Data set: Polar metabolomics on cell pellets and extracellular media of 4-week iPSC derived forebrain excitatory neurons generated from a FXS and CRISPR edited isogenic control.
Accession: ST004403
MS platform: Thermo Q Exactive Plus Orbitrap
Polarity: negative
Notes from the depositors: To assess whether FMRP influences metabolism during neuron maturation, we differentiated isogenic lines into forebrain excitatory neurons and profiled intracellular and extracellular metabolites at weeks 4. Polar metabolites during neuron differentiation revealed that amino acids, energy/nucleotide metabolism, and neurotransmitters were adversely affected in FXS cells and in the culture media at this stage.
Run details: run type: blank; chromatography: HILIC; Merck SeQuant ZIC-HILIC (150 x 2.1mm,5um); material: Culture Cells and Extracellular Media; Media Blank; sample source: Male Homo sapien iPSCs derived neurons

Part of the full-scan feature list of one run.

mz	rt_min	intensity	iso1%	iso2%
82.048	4.48	2.0e5	-	-
269.213	4.48	1.5e5	-	-
319.143	4.48	1.4e5	-	-
240.108	4.48	1.3e5	-	-
82.953	4.53	6.5e5	-	-
186.041	4.53	4.6e5	-	-
199.098	4.53	3.9e5	-	-
186.067	4.53	3.7e5	-	-
144.043	4.53	3.6e5	-	-
175.025	4.53	3.6e5	-	-
106.043	4.53	3.5e5	-	-
228.052	4.53	3.3e5	-	-
120.032	4.53	3.3e5	-	-
160.087	4.53	3.3e5	-	-
120.043	4.53	2.9e5	-	-
84.950	4.53	2.8e5	-	-
279.100	4.53	2.8e5	-	-
166.025	4.53	2.5e5	-	-
151.025	4.53	2.4e5	-	-
178.098	4.53	2.3e5	-	-
211.062	4.53	2.2e5	-	-
291.112	4.53	2.2e5	-	-
225.053	4.53	2.0e5	-	-
279.111	4.53	2.0e5	-	-
234.063	4.53	1.9e5	-	-
224.069	4.53	1.8e5	-	-
256.103	4.53	1.8e5	-	-
278.080	4.53	1.7e5	-	-
295.095	4.53	1.7e5	-	-
246.063	4.53	1.6e5	-	-
268.132	4.53	1.6e5	-	-
311.127	4.53	1.6e5	-	-
247.084	4.53	1.5e5	-	-
311.138	4.53	1.5e5	-	-
96.019	4.55	2.1e5	-	-
185.070	4.55	2.0e5	-	-
243.081	4.55	1.6e5	-	-
199.170	4.57	2.0e5	-	-
154.946	4.60	2.3e5	-	-
135.044	4.60	2.3e5	-	-
171.138	4.60	2.2e5	-	-
205.159	4.65	1.8e5	-	-
253.084	4.67	5.6e5	-	-
122.054	4.67	3.6e5	-	-
112.998	4.67	3.3e5	-	-
145.015	4.67	3.2e5	-	-
106.016	4.67	3.2e5	-	-
112.014	4.67	2.8e5	-	-
190.036	4.67	2.8e5	-	-
204.052	4.67	2.7e5	-	-
156.041	4.67	2.6e5	-	-
93.019	4.67	2.5e5	-	-
178.081	4.67	2.4e5	-	-
198.042	4.67	2.3e5	-	-
148.087	4.67	2.2e5	-	-
235.084	4.67	2.0e5	-	-
266.080	4.67	1.9e5	-	-
204.077	4.67	1.8e5	-	-
287.090	4.67	1.7e5	-	-
223.083	4.67	1.7e5	-	-
143.082	4.67	1.7e5	-	-
197.046	4.67	1.7e5	-	-
224.069	4.67	1.6e5	-	-
188.065	4.67	1.6e5	-	-
225.053	4.67	1.5e5	-	-
256.103	4.67	1.5e5	-	-
274.095	4.67	1.5e5	-	-
261.090	4.67	1.4e5	-	-
343.073	4.69	2.7e5	20	-
237.124	4.72	8.7e5	-	-
326.125	4.72	5.0e5	9	-
204.064	4.72	3.7e5	-	-
232.924	4.72	2.0e5	-	-
391.126	4.72	1.8e5	-	-
164.063	4.74	1.0e6	-	-
87.007	4.74	7.1e5	-	-
169.097	4.74	4.3e5	-	-
297.153	4.74	3.4e5	17	-
339.200	4.74	2.5e5	-	-
221.154	4.74	1.6e5	-	-
164.081	4.76	1.2e6	-	-
243.100	4.76	1.1e6	16	17
239.105	4.76	1.1e6	-	-
241.084	4.76	1.0e6	-	-
230.105	4.76	1.0e6	-	-
148.062	4.76	9.6e5	-	-
97.003	4.76	9.0e5	-	-
240.089	4.76	8.5e5	-	-
242.105	4.76	8.1e5	-	-
224.094	4.76	7.5e5	-	-
223.073	4.76	7.2e5	-	-
252.100	4.76	7.0e5	-	-
269.116	4.76	6.7e5	-	-
230.068	4.76	6.3e5	-	-
220.084	4.76	6.0e5	-	-
253.084	4.76	5.6e5	-	-
282.111	4.76	5.3e5	5	29
246.100	4.76	5.2e5	4	-
214.109	4.76	5.2e5	-	-
249.089	4.76	5.2e5	-	-
231.100	4.76	5.0e5	-	-
234.100	4.76	4.9e5	-	-
258.100	4.76	4.9e5	-	-
227.068	4.76	4.9e5	-	-
176.093	4.76	4.7e5	-	-
278.116	4.76	4.6e5	-	-
231.089	4.76	4.6e5	-	-
271.095	4.76	4.5e5	-	-
239.069	4.76	4.4e5	-	-
238.085	4.76	4.4e5	-	-
254.105	4.76	4.2e5	-	-
226.109	4.76	4.2e5	-	-
259.095	4.76	4.1e5	-	-
256.095	4.76	4.1e5	-	-
254.116	4.76	3.7e5	-	-
242.068	4.76	3.6e5	-	-
290.116	4.76	3.5e5	-	-
229.073	4.76	3.5e5	-	-
270.111	4.76	3.5e5	-	-
162.041	4.76	3.5e5	-	-
276.100	4.76	3.4e5	-	-
245.079	4.76	3.4e5	-	-
268.096	4.76	3.3e5	-	-
236.094	4.76	3.3e5	-	-
257.079	4.76	3.3e5	-	-
195.052	4.76	3.3e5	-	-
273.111	4.76	3.2e5	-	-
241.121	4.76	3.1e5	-	-
221.068	4.76	3.0e5	-	-
248.115	4.76	2.9e5	-	-
228.100	4.76	2.8e5	-	-
280.132	4.76	2.8e5	-	-
292.132	4.76	2.7e5	-	-
83.032	4.76	2.7e5	-	-
284.127	4.76	2.7e5	-	-
305.127	4.76	2.6e5	-	-
265.121	4.76	2.5e5	-	-
229.109	4.76	2.5e5	-	-
309.122	4.76	2.5e5	-	-
247.095	4.76	2.4e5	-	-
267.112	4.76	2.4e5	-	-
254.080	4.76	2.3e5	-	-
324.122	4.76	2.3e5	-	-
233.068	4.76	2.2e5	-	-
260.079	4.76	2.1e5	-	-
247.084	4.76	2.0e5	-	-
243.063	4.76	2.0e5	-	-
275.090	4.76	2.0e5	-	-
335.138	4.76	1.7e5	-	-
268.121	4.76	1.6e5	-	-
262.085	4.76	1.6e5	-	-
258.111	4.76	1.6e5	-	-
297.122	4.76	1.6e5	-	-
205.073	4.79	1.2e6	-	-
211.073	4.79	1.1e6	-	-
132.019	4.79	1.1e6	-	-
179.057	4.79	1.1e6	-	-
151.062	4.79	1.0e6	-	-
176.046	4.79	1.0e6	-	-
176.082	4.79	9.8e5	-	-
185.046	4.79	9.7e5	-	-
176.057	4.79	9.7e5	-	-
226.073	4.79	9.7e5	-	-
143.035	4.79	9.5e5	-	-
203.057	4.79	9.4e5	-	-
199.073	4.79	9.1e5	-	-
188.093	4.79	9.0e5	-	-
199.062	4.79	8.9e5	-	-
193.073	4.79	8.9e5	-	-
218.068	4.79	8.8e5	-	-
164.077	4.79	8.7e5	-	-
172.051	4.79	8.7e5	-	-
217.073	4.79	7.9e5	-	-
197.083	4.79	7.3e5	-	-
119.035	4.79	7.1e5	-	-
213.078	4.79	7.1e5	-	-
215.093	4.79	6.9e5	-	-
219.088	4.79	6.8e5	-	-
170.046	4.79	6.4e5	-	-
190.061	4.79	6.4e5	-	-
187.073	4.79	6.3e5	-	-
141.020	4.79	6.3e5	-	-
165.041	4.79	6.1e5	-	-
195.067	4.79	6.0e5	-	-
178.073	4.79	5.6e5	-	-
146.046	4.79	5.5e5	-	-
217.084	4.79	5.5e5	-	-
174.041	4.79	5.3e5	-	-
325.185	4.79	5.1e5	-	-
189.089	4.79	4.9e5	-	-
206.068	4.79	4.8e5	-	-
192.077	4.79	4.7e5	-	-
215.105	4.79	4.1e5	-	-
216.052	4.79	4.1e5	-	-
181.051	4.79	3.9e5	-	-
215.057	4.79	3.8e5	-	-
180.041	4.79	3.7e5	-	-
72.008	4.79	3.7e5	-	-
208.062	4.79	3.7e5	-	-
174.030	4.79	3.5e5	-	-
153.066	4.79	3.4e5	-	-
199.098	4.79	3.4e5	-	-
144.043	4.79	3.3e5	-	-
109.051	4.79	3.3e5	-	-
145.059	4.79	3.2e5	-	-
179.093	4.79	3.2e5	-	-
168.077	4.79	3.2e5	-	-
211.062	4.79	3.2e5	-	-
263.105	4.79	3.0e5	-	-
194.056	4.79	2.9e5	-	-
256.121	4.79	2.9e5	-	-
207.052	4.79	2.8e5	-	-
308.127	4.79	2.8e5	-	-
321.122	4.79	2.7e5	-	-
110.071	4.79	2.5e5	-	-
217.109	4.79	2.5e5	-	-
312.122	4.79	2.4e5	-	-
323.138	4.79	1.8e5	-	-
295.106	4.79	1.8e5	-	-
286.106	4.79	1.7e5	-	-
303.112	4.79	1.7e5	-	-
255.064	4.79	1.7e5	-	-
250.094	4.79	1.6e5	-	-
277.121	4.79	1.5e5	-	-
451.134	4.79	1.5e5	-	-
255.100	4.81	1.0e6	-	-
118.004	4.81	9.8e5	-	-
182.046	4.81	9.8e5	-	-
229.084	4.81	9.6e5	-	-
144.019	4.81	8.8e5	-	-
232.084	4.81	8.0e5	4	-
201.089	4.81	7.2e5	-	-
251.105	4.81	7.0e5	-	-
227.105	4.81	6.9e5	-	-
257.116	4.81	6.3e5	-	-
170.071	4.81	5.9e5	-	-
215.068	4.81	5.7e5	-	-
212.057	4.81	5.7e5	-	-
124.014	4.81	5.4e5	-	-
106.036	4.81	5.1e5	-	-
280.096	4.81	4.8e5	-	-
266.116	4.81	4.6e5	-	-
264.101	4.81	4.5e5	-	-
119.048	4.81	4.4e5	-	-
197.057	4.81	4.3e5	-	-
238.073	4.81	4.3e5	-	-
281.116	4.81	4.0e5	-	-
120.043	4.81	3.8e5	-	-
129.045	4.81	3.8e5	-	-
250.085	4.81	3.7e5	-	-
244.120	4.81	3.4e5	-	-
197.046	4.81	3.4e5	-	-
226.085	4.81	3.3e5	-	-
204.052	4.81	3.3e5	-	-
201.041	4.81	3.2e5	-	-
188.046	4.81	3.1e5	-	-
252.089	4.81	3.1e5	11	-
256.084	4.81	3.0e5	-	-
99.055	4.81	3.0e5	-	-
192.041	4.81	3.0e5	-	-
228.052	4.81	2.9e5	-	-
248.079	4.81	2.9e5	-	-
120.032	4.81	2.8e5	-	-
233.104	4.81	2.8e5	-	-
235.083	4.81	2.7e5	-	-
145.015	4.81	2.7e5	-	-
298.106	4.81	2.6e5	-	-
261.111	4.81	2.6e5	-	-
195.088	4.81	2.6e5	-	-
299.127	4.81	2.6e5	-	-
160.087	4.81	2.5e5	-	-
223.083	4.81	2.5e5	-	-
232.120	4.81	2.5e5	-	-
306.111	4.81	2.5e5	-	-
205.109	4.81	2.4e5	-	-
190.050	4.81	2.4e5	-	-
287.127	4.81	2.4e5	-	-
146.024	4.81	2.3e5	-	-
297.111	4.81	2.2e5	-	-
272.116	4.81	2.1e5	-	-
292.096	4.81	2.0e5	-	-
298.142	4.81	2.0e5	-	-
224.069	4.81	2.0e5	-	-
244.095	4.81	2.0e5	-	-
275.127	4.81	1.9e5	-	-
293.116	4.81	1.9e5	-	-
307.107	4.81	1.8e5	-	-
289.106	4.81	1.8e5	-	-
320.127	4.81	1.8e5	-	-
236.069	4.81	1.8e5	-	-
317.127	4.81	1.7e5	-	-
310.143	4.81	1.7e5	-	-
192.066	4.83	8.4e5	-	-
165.068	4.83	6.3e5	-	-
121.028	4.83	6.1e5	-	-
162.055	4.83	5.9e5	-	-
135.044	4.83	4.3e5	-	-
163.051	4.83	3.8e5	-	-
538.194	4.83	3.3e5	50	-
152.071	4.83	3.2e5	-	-
106.016	4.83	3.0e5	-	-
112.984	4.83	3.0e5	-	-
224.058	4.83	2.7e5	-	-
260.116	4.83	2.6e5	-	-
174.086	4.83	2.6e5	-	-
219.052	4.83	2.1e5	-	-
221.058	4.83	1.8e5	-	-
295.131	4.83	1.7e5	-	-
243.089	4.83	1.7e5	-	-
262.095	4.83	1.6e5	-	-
468.129	4.83	1.6e5	-	-
314.138	4.83	1.5e5	-	-
231.052	4.83	1.5e5	-	-
284.090	4.83	1.5e5	-	-
286.095	4.83	1.4e5	-	-
238.128	4.83	1.4e5	-	-
222.030	4.83	1.4e5	-	-
261.100	4.83	1.3e5	-	-
252.064	4.83	1.3e5	-	-
329.151	4.83	1.3e5	-	-
328.117	4.83	1.3e5	-	-
283.107	4.83	1.3e5	-	-
311.169	4.86	6.0e5	-	-
170.091	4.86	3.8e5	-	-
182.056	4.86	3.5e5	-	-
132.044	4.86	3.4e5	-	-
166.025	4.86	2.0e5	-	-
375.160	4.86	1.8e5	-	-
265.148	4.86	3.4e5	6	-
401.133	4.86	1.6e5	-	-
292.141	4.88	6.6e5	-	-
121.028	4.88	6.6e5	-	-
267.066	4.88	5.8e5	5	-
169.097	4.88	4.2e5	-	-
171.138	4.88	2.1e5	-	-
326.188	4.88	1.5e5	-	-
367.107	4.88	1.3e5	21	-
202.108	4.90	3.2e5	-	-
199.170	4.90	1.9e5	-	-
128.932	4.90	1.8e5	-	-
239.140	4.93	1.6e5	-	-
197.046	4.93	1.6e5	-	-
115.014	4.95	1.1e6	-	-
116.034	4.95	4.2e5	-	-
167.056	4.95	4.0e5	-	-
72.992	4.95	3.9e5	-	-
139.014	4.95	3.8e5	-	-
123.038	4.95	3.3e5	-	-
132.029	4.95	3.0e5	-	-
96.032	4.95	2.9e5	-	-
112.998	4.95	2.7e5	-	-
235.121	4.95	2.4e5	6	-
108.027	4.95	2.4e5	-	-
174.086	4.95	2.2e5	-	-
242.080	4.95	1.9e5	-	-
236.079	4.95	1.7e5	-	-
328.046	4.95	1.6e5	-	-
301.106	4.95	1.3e5	-	-
164.065	5.00	4.3e5	-	-
73.028	5.00	2.2e5	-	-
146.024	5.00	2.2e5	-	-
209.067	5.02	2.1e5	-	-
126.055	5.02	1.6e5	-	-
145.015	5.05	2.7e5	-	-
95.979	5.05	2.3e5	-	-
137.058	5.05	2.3e5	-	-
228.053	5.05	2.2e5	-	-
148.087	5.05	1.9e5	-	-
165.030	5.05	1.8e5	-	-
134.059	5.05	1.7e5	-	-
224.068	5.05	1.7e5	-	-
204.077	5.05	1.6e5	-	-
217.092	5.05	1.6e5	-	-
192.052	5.05	1.5e5	-	-
121.028	5.07	8.3e5	-	-
154.946	5.07	2.7e5	-	-
172.957	5.09	9.5e5	-	-
106.075	5.12	1.5e5	-	-
150.049	5.12	1.5e5	-	-
112.003	5.14	2.4e5	-	-
127.014	5.14	2.4e5	-	-
126.066	5.14	2.1e5	-	-
84.044	5.14	2.0e5	-	-
188.065	5.14	2.0e5	-	-
96.019	5.14	1.9e5	-	-
161.054	5.14	1.9e5	-	-
215.076	5.14	1.4e5	-	-
109.003	5.17	6.6e5	-	-
121.029	5.17	6.4e5	-	-
153.030	5.17	5.1e5	-	-
106.048	5.17	4.8e5	-	-
85.003	5.17	4.4e5	-	-
141.030	5.17	4.3e5	-	-
168.041	5.17	4.0e5	-	-
121.003	5.17	4.0e5	-	-
164.057	5.17	3.3e5	-	-
192.088	5.17	3.2e5	-	-
129.030	5.17	3.0e5	-	-
260.115	5.17	3.0e5	-	-
120.032	5.17	2.8e5	-	-
